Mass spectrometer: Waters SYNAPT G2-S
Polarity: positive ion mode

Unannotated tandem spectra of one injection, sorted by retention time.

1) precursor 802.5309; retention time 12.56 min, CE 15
BEGIN PEAKS
802.5314  100
619.4646  64
743.4596  47
620.4683  32
184.0731  27
744.4624  24
745.4680  12
621.4836  10
621.4714  8
146.9815  6
END PEAKS

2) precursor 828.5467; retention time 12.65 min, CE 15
BEGIN PEAKS
828.5465  100
645.4809  68
769.4731  35
646.4844  29
770.4763  18
184.0734  12
647.4899  7
623.5006  6
771.4780  5
146.9809  3
END PEAKS

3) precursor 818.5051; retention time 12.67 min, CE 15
BEGIN PEAKS
184.0735  100
818.5056  56
761.4444  43
759.4336  35
806.5588  24
770.4811  16
645.4838  14
807.5717  12
762.4472  10
760.4424  9
END PEAKS

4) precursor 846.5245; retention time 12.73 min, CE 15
BEGIN PEAKS
787.4532  100
786.4466  99
846.5258  92
786.4611  37
844.5236  28
785.4628  17
788.4525  16
662.4620  14
785.4371  12
663.4503  10
END PEAKS

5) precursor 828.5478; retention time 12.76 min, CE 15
BEGIN PEAKS
828.5474  100
645.4815  69
769.4744  48
646.4844  31
770.4775  18
647.4879  8
184.0734  8
623.5002  8
771.4827  5
146.9819  5
END PEAKS

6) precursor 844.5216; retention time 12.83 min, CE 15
BEGIN PEAKS
844.5213  100
785.4472  69
786.4517  36
787.4518  12
661.4533  8
806.5704  4
663.4580  2
828.5536  2
623.5077  2
662.4651  2
END PEAKS

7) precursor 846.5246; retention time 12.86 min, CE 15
BEGIN PEAKS
786.4518  100
846.5291  94
787.4460  41
844.5178  17
787.4722  14
662.4604  11
785.4570  9
788.4404  7
785.4389  7
789.4550  6
END PEAKS

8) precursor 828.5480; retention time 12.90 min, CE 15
BEGIN PEAKS
828.5471  100
645.4817  71
769.4731  44
646.4854  32
770.4781  19
647.4890  7
771.4791  7
623.5008  6
184.0739  6
146.9821  6
END PEAKS

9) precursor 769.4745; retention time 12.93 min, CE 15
BEGIN PEAKS
769.4724  100
645.4822  72
646.4850  33
184.0738  20
184.0686  15
647.4904  13
623.5077  10
119.0880  8
388.2708  5
441.2343  5
END PEAKS

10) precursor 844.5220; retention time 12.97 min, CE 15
BEGIN PEAKS
844.5211  100
785.4488  57
786.4517  27
787.4609  8
661.4543  7
787.4415  7
788.4562  4
806.5717  3
662.4597  3
663.4571  2
END PEAKS

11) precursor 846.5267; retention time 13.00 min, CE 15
BEGIN PEAKS
846.5291  100
786.4526  98
787.4576  71
788.4569  18
662.4583  16
663.4689  10
785.4534  8
844.5342  6
803.6605  6
789.4545  5
END PEAKS

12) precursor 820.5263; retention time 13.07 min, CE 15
BEGIN PEAKS
820.5151  100
761.4479  74
820.5384  69
184.0745  30
804.5599  20
184.0689  19
637.4673  16
762.4561  15
802.5364  14
760.4267  14
END PEAKS

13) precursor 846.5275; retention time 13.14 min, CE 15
BEGIN PEAKS
846.5234  100
786.4502  96
846.5400  52
787.4560  42
787.4416  29
788.4506  15
788.4661  11
844.5305  11
778.5331  9
785.4435  9
END PEAKS

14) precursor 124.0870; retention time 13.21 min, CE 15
BEGIN PEAKS
124.0868  100
123.0551  9
END PEAKS

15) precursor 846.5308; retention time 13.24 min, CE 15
BEGIN PEAKS
846.5339  100
786.4526  38
787.4495  23
787.4675  22
788.4594  18
778.5260  5
787.4271  4
662.4558  4
778.5380  4
789.4609  4
END PEAKS

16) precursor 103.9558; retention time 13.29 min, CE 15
BEGIN PEAKS
62.2225  100
END PEAKS

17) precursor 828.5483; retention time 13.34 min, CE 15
BEGIN PEAKS
828.5464  100
647.4975  80
645.4824  70
769.4744  42
771.4889  41
646.4854  34
648.5008  23
770.4772  22
772.4925  16
146.9818  10
END PEAKS

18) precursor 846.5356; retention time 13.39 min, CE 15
BEGIN PEAKS
846.5355  100
787.4625  52
788.4655  26
786.4545  12
789.4663  11
663.4713  6
664.4731  3
844.5265  2
790.4701  2
162.9556  2
END PEAKS

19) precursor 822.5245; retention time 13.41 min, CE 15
BEGIN PEAKS
822.5255  100
762.4521  96
763.4523  49
761.4484  19
820.5223  19
764.4532  18
184.0734  18
638.4605  12
804.5511  7
86.0967  6
END PEAKS

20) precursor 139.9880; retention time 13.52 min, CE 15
BEGIN PEAKS
98.9615  100
100.9594  28
51.9774  22
82.9616  21
71.9006  18
102.9575  17
101.8844  15
93.1057  15
71.0785  14
95.1186  14
END PEAKS

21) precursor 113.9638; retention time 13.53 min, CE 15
BEGIN PEAKS
61.4269  100
64.0971  67
85.9985  62
110.0132  56
83.1546  50
54.1071  41
62.2822  38
77.5764  36
END PEAKS

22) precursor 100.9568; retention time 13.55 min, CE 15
BEGIN PEAKS
74.2188  100
52.5538  17
END PEAKS

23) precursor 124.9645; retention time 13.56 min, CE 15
BEGIN PEAKS
80.0492  100
95.4861  85
END PEAKS

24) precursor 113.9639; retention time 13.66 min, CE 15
BEGIN PEAKS
111.0848  100
66.9804  97
108.0186  87
113.9658  75
101.9067  72
106.8724  67
104.9734  62
67.9137  59
87.0626  53
67.0215  47
END PEAKS

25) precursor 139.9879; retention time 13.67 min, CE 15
BEGIN PEAKS
57.9339  100
93.0435  95
98.9611  93
79.0049  90
97.9687  66
96.9619  59
100.9571  51
108.9610  44
102.0143  37
END PEAKS

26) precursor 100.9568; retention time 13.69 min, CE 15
BEGIN PEAKS
94.4245  100
97.8014  27
END PEAKS

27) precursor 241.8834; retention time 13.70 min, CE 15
BEGIN PEAKS
172.8615  100
112.9737  89
173.8612  61
50.0308  47
140.8717  46
160.8820  42
191.8797  35
94.9644  33
112.9561  32
114.9562  31
END PEAKS

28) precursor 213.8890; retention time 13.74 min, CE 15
BEGIN PEAKS
133.9272  100
90.9051  83
139.8872  82
131.9327  78
87.0137  68
131.9175  53
96.9597  51
134.9439  51
153.9229  44
155.8623  44
END PEAKS

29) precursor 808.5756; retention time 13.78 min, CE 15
BEGIN PEAKS
184.0740  100
124.9988  15
808.5842  14
808.5644  13
780.5555  8
452.6735  8
86.0972  8
176.1709  7
185.0779  6
771.0173  6
END PEAKS

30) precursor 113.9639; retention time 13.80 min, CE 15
BEGIN PEAKS
77.0047  100
75.9891  63
102.1360  45
72.9393  35
89.9472  29
102.9105  29
END PEAKS

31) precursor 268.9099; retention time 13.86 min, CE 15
BEGIN PEAKS
149.9074  100
72.9380  88
212.8823  75
184.8618  64
132.9034  62
215.7905  58
140.8666  54
197.8678  53
157.8900  44
133.9048  40
END PEAKS

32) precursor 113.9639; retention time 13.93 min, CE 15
BEGIN PEAKS
71.9647  100
97.9847  81
82.0542  73
85.9719  57
109.1362  50
77.8939  48
87.0621  45
50.0376  36
END PEAKS

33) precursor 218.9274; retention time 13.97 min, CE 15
BEGIN PEAKS
150.9123  100
204.0807  100
138.9636  70
167.9179  61
217.0904  57
189.9232  54
133.9109  53
202.0729  49
90.9568  38
183.0362  37
END PEAKS

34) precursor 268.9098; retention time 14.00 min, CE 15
BEGIN PEAKS
210.8850  100
238.9500  85
146.8736  75
132.9051  70
58.0538  66
138.1633  60
228.8945  54
151.9095  53
134.9003  48
112.8998  46
END PEAKS

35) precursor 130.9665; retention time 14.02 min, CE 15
BEGIN PEAKS
113.9661  100
71.9303  71
89.9401  71
97.9547  41
113.9543  30
51.0142  20
72.9363  20
END PEAKS

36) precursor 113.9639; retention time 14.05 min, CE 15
BEGIN PEAKS
72.0230  100
62.0683  65
93.9190  19
75.0149  12
84.0327  12
102.9618  9
111.9530  8
END PEAKS

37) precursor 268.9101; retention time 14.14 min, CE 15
BEGIN PEAKS
227.9029  100
172.8603  92
261.7715  88
210.8829  88
192.8664  85
208.8696  83
203.8833  60
71.9909  55
183.0605  54
195.9083  51
END PEAKS

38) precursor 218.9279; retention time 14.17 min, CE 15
BEGIN PEAKS
132.9031  100
133.9110  62
120.9544  55
151.9215  49
138.9650  42
179.9143  25
112.9554  23
159.0843  23
167.2028  22
217.1051  22
END PEAKS

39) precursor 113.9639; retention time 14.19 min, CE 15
BEGIN PEAKS
65.4722  100
53.7319  88
56.1923  65
69.2954  63
89.7891  61
103.2699  55
108.5194  53
63.4254  51
91.4838  51
57.9232  47
END PEAKS

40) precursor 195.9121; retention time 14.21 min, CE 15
BEGIN PEAKS
138.9631  100
113.9633  61
112.9531  55
132.9057  31
114.9478  31
189.9448  28
137.8700  26
107.0467  25
140.9588  24
72.9180  23
END PEAKS

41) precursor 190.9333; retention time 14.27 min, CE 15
BEGIN PEAKS
132.9019  100
168.9241  93
141.9473  74
105.9638  63
152.8991  60
125.9885  56
61.0609  51
133.8907  51
169.8714  51
168.8826  50
END PEAKS

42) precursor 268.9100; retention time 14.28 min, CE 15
BEGIN PEAKS
210.8804  100
113.9532  79
140.8747  77
166.9331  66
172.0545  63
169.8765  58
182.9358  58
144.8675  56
133.9109  54
189.8726  48
END PEAKS

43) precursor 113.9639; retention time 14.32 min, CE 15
BEGIN PEAKS
78.0235  100
91.3355  80
103.6993  57
74.2918  56
83.5421  55
104.7439  55
85.7639  32
109.3540  29
67.2927  25
71.9002  25
END PEAKS

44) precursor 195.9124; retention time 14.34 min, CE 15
BEGIN PEAKS
156.9739  100
120.9557  83
72.9371  51
118.9191  51
132.9032  38
140.9594  36
122.0269  32
167.8606  31
121.9514  29
138.9620  28
END PEAKS

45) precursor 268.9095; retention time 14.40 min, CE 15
BEGIN PEAKS
210.8801  100
150.9161  54
155.8611  43
228.8896  38
267.0427  28
209.9618  27
239.2649  27
148.9228  26
252.1776  26
198.9314  25
END PEAKS

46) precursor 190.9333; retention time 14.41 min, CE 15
BEGIN PEAKS
132.9041  100
150.9169  76
115.9687  23
135.0438  20
155.0768  20
133.8957  20
172.8600  15
72.9358  13
124.9669  12
139.1071  12
END PEAKS

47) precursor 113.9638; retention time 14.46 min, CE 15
BEGIN PEAKS
93.5255  100
94.7090  98
108.3821  70
76.6347  68
80.4113  64
79.3753  61
80.2115  61
103.2768  57
55.4981  44
80.7977  43
END PEAKS

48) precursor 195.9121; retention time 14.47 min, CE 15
BEGIN PEAKS
120.9511  100
187.1172  57
139.9659  43
134.9468  34
138.9653  30
116.0596  23
183.9012  23
95.9538  20
122.9505  20
156.9783  19
END PEAKS

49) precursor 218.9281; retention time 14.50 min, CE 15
BEGIN PEAKS
133.9108  100
151.9237  59
150.9148  42
148.9049  35
163.9059  35
137.1060  33
165.9022  31
159.8707  30
111.8933  29
168.9215  26
END PEAKS

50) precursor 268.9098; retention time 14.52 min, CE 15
BEGIN PEAKS
210.8817  100
105.9092  58
139.0328  47
148.0605  41
138.8999  31
132.9065  30
155.8589  28
145.8729  27
248.7637  25
206.8813  24
END PEAKS

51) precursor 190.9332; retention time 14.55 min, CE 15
BEGIN PEAKS
132.9034  100
150.9163  23
89.9386  19
112.9573  17
66.9286  16
113.9633  15
135.0464  13
97.9315  12
131.9655  11
135.8943  11
END PEAKS

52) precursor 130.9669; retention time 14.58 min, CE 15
BEGIN PEAKS
100.0825  100
END PEAKS

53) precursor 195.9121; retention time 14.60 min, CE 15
BEGIN PEAKS
120.9527  100
67.9528  92
93.0189  64
140.1217  59
73.0618  57
115.0523  51
78.9598  49
166.1561  49
105.1218  49
139.9507  48
END PEAKS

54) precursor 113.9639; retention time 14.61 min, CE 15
BEGIN PEAKS
91.3515  100
100.6133  79
73.5808  46
END PEAKS

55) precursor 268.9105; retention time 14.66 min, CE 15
BEGIN PEAKS
116.9759  100
248.8458  100
168.9261  90
132.9060  87
180.9161  87
208.8723  81
174.9016  79
198.9168  79
228.8926  79
189.8439  65
END PEAKS

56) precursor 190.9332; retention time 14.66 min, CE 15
BEGIN PEAKS
150.9149  100
168.9269  70
132.9037  56
135.0431  45
107.0466  42
152.9367  41
132.8911  39
113.9111  36
72.9366  36
88.9543  34
END PEAKS

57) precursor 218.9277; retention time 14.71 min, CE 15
BEGIN PEAKS
133.9126  100
143.0738  72
151.9215  56
207.0829  43
149.9231  38
118.9227  36
198.9870  33
132.9036  30
148.9122  29
164.0820  28
END PEAKS

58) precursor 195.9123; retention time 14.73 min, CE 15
BEGIN PEAKS
138.9646  100
107.9914  87
127.8427  81
134.8940  77
181.8984  77
109.9603  75
132.9612  74
180.9475  74
173.0623  70
114.0298  66
END PEAKS

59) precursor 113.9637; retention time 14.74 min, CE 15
BEGIN PEAKS
87.2049  100
59.9799  11
END PEAKS

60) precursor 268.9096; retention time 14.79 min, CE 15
BEGIN PEAKS
170.8139  100
192.8703  80
197.2425  72
198.9246  71
226.8939  70
188.8741  50
155.8620  48
210.8788  45
222.8934  45
247.9867  43
END PEAKS

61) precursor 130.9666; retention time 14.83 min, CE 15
BEGIN PEAKS
98.9618  100
90.9467  77
105.9132  62
71.3393  54
END PEAKS

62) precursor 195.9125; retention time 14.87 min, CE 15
BEGIN PEAKS
120.9530  100
138.9635  75
110.0728  69
111.9723  65
168.9276  64
175.9022  64
172.9790  58
128.1449  56
143.9693  53
73.0396  49
END PEAKS

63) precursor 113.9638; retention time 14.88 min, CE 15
BEGIN PEAKS
80.9486  100
89.1063  86
78.9051  65
87.9226  35
104.8665  34
101.0498  29
END PEAKS

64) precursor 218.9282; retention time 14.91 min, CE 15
BEGIN PEAKS
151.9235  100
145.9328  61
120.9502  37
164.8923  35
101.9397  26
138.9646  25
116.9723  22
149.9275  22
179.0412  21
181.9133  20
END PEAKS

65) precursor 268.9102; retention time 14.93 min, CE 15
BEGIN PEAKS
210.8817  100
182.9043  34
210.8902  32
216.8286  31
92.8726  30
166.9334  29
133.9122  28
184.8778  26
228.8957  26
192.8729  25
END PEAKS

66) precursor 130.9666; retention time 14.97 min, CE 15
BEGIN PEAKS
124.9437  100
END PEAKS

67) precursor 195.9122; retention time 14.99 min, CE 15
BEGIN PEAKS
117.1586  100
97.9545  57
120.9550  45
138.9635  45
120.9502  44
101.9190  43
118.9396  43
69.0418  42
94.9827  42
120.9310  42
END PEAKS
